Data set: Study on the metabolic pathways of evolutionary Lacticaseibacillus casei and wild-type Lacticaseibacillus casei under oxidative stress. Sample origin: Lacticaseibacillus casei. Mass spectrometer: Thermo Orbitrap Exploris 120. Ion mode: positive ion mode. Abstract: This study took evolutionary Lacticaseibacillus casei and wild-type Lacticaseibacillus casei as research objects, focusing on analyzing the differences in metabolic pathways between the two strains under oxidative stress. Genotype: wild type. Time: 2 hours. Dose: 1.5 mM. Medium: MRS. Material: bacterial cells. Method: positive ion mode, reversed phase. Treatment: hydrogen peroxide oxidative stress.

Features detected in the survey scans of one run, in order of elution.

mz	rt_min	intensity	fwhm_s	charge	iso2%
380.316	6.67	3.8e6	3	1	-
600.894	6.68	3.4e6	4	2	-
598.918	6.68	2.9e6	5	-	-
831.495	6.68	1.9e6	11	-	-
893.086	6.69	3.4e6	12	-	-
874.052	6.69	2.5e6	10	-	-
614.484	6.69	1.9e6	7	-	-
473.318	6.70	7.8e6	6	1	-
518.376	6.70	5.5e6	5	1	-
807.009	6.70	4.4e6	13	1	-
893.588	6.70	2.3e6	11	-	-
853.509	6.70	2.0e6	9	1	-
88.076	6.71	8.3e6	113	-	-
576.403	6.71	5.9e6	4	2	-
826.544	6.71	5.8e6	12	2	-
851.035	6.71	5.0e6	12	2	-
848.558	6.71	4.7e6	12	2	-
870.571	6.71	4.5e6	11	2	-
783.020	6.71	4.1e6	12	-	-
578.881	6.71	4.1e6	5	2	-
570.458	6.71	2.7e6	7	-	-
602.457	6.71	2.5e6	62	1	-
490.344	6.71	2.5e6	5	1	-
615.498	6.71	2.3e6	27	1	-
824.574	6.71	2.2e6	6	1	-
868.600	6.71	1.9e6	6	-	-
829.022	6.71	4.7e6	13	2	-
873.551	6.71	4.6e6	12	-	-
784.996	6.71	4.0e6	13	-	-
805.535	6.73	2.1e6	13	-	-
827.549	6.74	2.3e6	12	-	-
804.531	6.74	5.5e6	13	2	-
782.518	6.75	5.1e6	13	1	-
785.499	6.75	4.5e6	11	1	-
554.390	6.75	5.8e6	4	2	-
556.868	6.75	4.8e6	5	2	-
807.511	6.75	4.1e6	13	-	-
818.672	6.75	2.8e6	28	-	-
780.548	6.75	2.6e6	6	1	-
300.290	6.75	2.2e6	5	-	-
760.506	6.76	3.9e6	14	1	-
738.994	6.76	2.6e6	14	-	-
540.535	6.77	3.4e6	25	-	-
741.473	6.77	3.2e6	12	1	-
736.518	6.77	2.2e6	6	1	-
534.855	6.79	4.8e6	7	2	-
532.376	6.79	4.1e6	10	2	-
762.983	6.79	3.4e6	14	2	-
428.316	6.79	3.2e6	3	-	-
738.492	6.79	3.0e6	14	-	-
526.432	6.79	2.8e6	8	-	-
618.487	6.79	2.4e6	65	-	-
716.479	6.79	2.4e6	10	-	-
740.970	6.79	3.2e6	11	-	-
482.405	6.80	2.7e6	8	-	-
718.957	6.80	1.9e6	13	-	-
662.440	6.81	3.2e6	3	2	-
438.379	6.81	2.1e6	8	-	-
664.918	6.81	2.1e6	3	2	-
761.007	6.82	3.5e6	13	-	-
443.334	6.82	1.8e6	8	1	-
640.427	6.82	5.4e6	3	2	-
642.905	6.82	4.1e6	3	2	-
600.432	6.82	2.1e6	5	2	-
716.981	6.83	2.1e6	12	-	-
618.414	6.84	8.5e6	3	2	-
620.891	6.84	6.1e6	3	2	-
394.332	6.85	9.4e6	3	1	-
578.419	6.85	3.2e6	4	2	-
596.401	6.86	1.2e7	3	2	-
598.878	6.86	9.4e6	3	2	-
512.841	6.86	3.5e6	6	-	-
601.356	6.86	2.5e6	3	2	-
510.364	6.86	2.2e6	8	-	-
587.887	6.86	2.0e6	3	2	-
963.623	6.86	5.1e6	5	1	22
580.896	6.86	2.6e6	4	2	-
610.426	6.86	1.9e6	11	-	-
337.274	6.87	2.5e6	51	-	-
576.865	6.87	1.1e7	3	2	-
958.668	6.87	7.5e6	6	1	19
579.343	6.87	3.1e6	3	2	-
565.874	6.87	2.2e6	3	2	-
574.387	6.88	1.4e7	3	2	-
642.443	6.88	2.2e6	3	2	-
543.861	6.89	2.7e6	3	2	-
554.852	6.90	1.4e7	3	2	-
464.358	6.90	6.1e6	3	1	-
469.314	6.90	4.9e6	3	1	-
557.330	6.90	4.1e6	3	2	-
620.430	6.90	3.2e6	3	2	-
622.907	6.90	2.2e6	3	2	-
535.317	6.91	4.2e6	3	2	-
521.848	6.91	2.5e6	3	2	-
530.361	6.91	1.0e7	3	2	-
915.645	6.91	5.3e6	6	-	-
556.405	6.91	3.9e6	4	2	-
558.883	6.91	3.0e6	4	2	-
524.326	6.91	1.9e6	2	2	-
532.839	6.91	1.3e7	3	2	-
919.597	6.91	6.6e6	6	1	19
598.416	6.91	5.6e6	3	2	-
600.894	6.91	3.6e6	3	2	-
508.348	6.92	2.8e6	3	2	-
513.341	6.92	1.9e6	8	2	-
510.826	6.92	6.6e6	3	2	-
998.663	6.93	5.1e6	3	1	-
513.303	6.93	2.6e6	3	2	-
499.835	6.93	2.2e6	3	2	-
576.403	6.93	6.4e6	3	2	-
578.881	6.94	5.0e6	3	2	-
534.393	6.94	3.4e6	5	2	-
717.564	6.94	1.9e6	24	-	-
877.577	6.94	1.8e6	6	-	-
844.687	6.95	3.0e6	29	-	-
431.352	6.95	1.9e6	61	-	-
723.487	6.95	3.2e6	32	-	-
982.669	6.95	2.2e6	3	1	-
893.583	6.95	1.9e6	3	-	-
691.548	6.96	9.1e6	23	1	-
938.643	6.96	4.4e6	3	1	-
686.593	6.96	3.8e6	19	1	-
536.870	6.96	3.3e6	5	2	-
78.724	6.96	2.2e6	35	-	-
554.390	6.96	8.6e6	3	2	-
556.867	6.96	6.3e6	3	2	-
545.876	6.96	2.5e6	3	2	-
656.619	6.96	2.2e6	52	-	-
313.274	6.97	4.4e6	71	1	-
256.263	6.97	2.7e6	3	-	-
235.132	6.97	2.1e6	2	-	-
331.284	6.97	2.0e6	10	-	-
532.377	6.98	1.1e7	2	2	-
534.854	6.98	9.3e6	3	2	-
894.617	6.98	4.9e6	3	1	15
523.863	6.98	3.1e6	3	2	-
514.857	6.98	2.6e6	5	2	-
849.558	6.98	2.2e6	3	-	-
537.333	6.98	2.2e6	3	2	-
512.379	6.99	2.2e6	6	2	-
805.530	6.99	1.8e6	4	-	-
510.364	6.99	5.0e6	4	2	-
850.591	6.99	4.1e6	3	1	18
513.343	6.99	4.0e6	4	-	-
501.850	6.99	2.0e6	4	-	-
512.841	7.01	6.8e6	4	1	-
302.197	7.01	4.3e6	3	1	-
246.134	7.01	3.3e6	3	-	-
515.320	7.01	2.3e6	4	2	-
806.565	7.01	3.5e6	3	1	17
734.505	7.02	8.3e6	3	1	13
963.624	7.03	1.0e7	3	1	16
471.324	7.03	2.1e6	3	2	-
762.536	7.03	2.0e6	3	-	-
482.315	7.03	1.9e6	2	2	-
695.434	7.03	7.0e6	3	1	-
490.828	7.03	5.9e6	3	2	-
493.306	7.03	3.2e6	3	2	-
479.837	7.03	2.6e6	3	-	-
690.479	7.04	3.5e6	3	1	-
90.507	7.05	8.6e6	3	-	-
270.279	7.05	6.0e6	3	1	-
651.409	7.05	3.1e6	3	1	-
942.674	7.05	2.3e6	3	1	-
760.522	7.05	1.9e6	3	-	-
962.699	7.05	5.5e6	4	1	17
471.293	7.05	2.8e6	3	2	-
967.655	7.05	2.7e6	5	1	-
589.371	7.05	2.6e6	6	-	-
496.364	7.05	2.2e6	5	1	-
492.844	7.06	3.1e6	4	2	-
716.492	7.07	2.1e6	4	-	-
898.648	7.07	3.1e6	3	1	19
853.589	7.07	2.8e6	3	-	-
336.290	7.08	1.2e7	3	1	-
562.431	7.08	3.0e6	4	-	-
919.676	7.09	4.2e6	5	-	-
518.405	7.09	3.3e6	3	1	-
809.562	7.09	3.4e6	3	1	-
91.844	7.09	2.1e6	3	-	-
854.623	7.10	4.1e6	3	1	18
677.424	7.10	2.4e6	3	1	-
474.379	7.10	2.3e6	3	1	-
918.672	7.10	8.4e6	4	-	-
923.628	7.10	5.2e6	5	1	-
672.468	7.10	3.7e6	4	1	-
101.071	7.11	1.2e7	97	-	-
144.982	7.12	4.3e6	81	-	-
810.598	7.12	4.2e6	3	1	17
628.442	7.12	6.3e6	3	1	9
765.535	7.12	3.7e6	3	1	-
86.952	7.12	2.3e6	3	-	-
110.020	7.13	7.8e6	70	-	-
89.507	7.13	5.8e6	64	-	-
633.397	7.13	4.3e6	4	1	-
146.980	7.14	2.0e6	78	-	-
617.514	7.14	8.7e6	33	1	26
599.503	7.14	5.1e6	25	1	-
766.571	7.14	3.2e6	3	1	21
601.519	7.14	3.2e6	25	1	-
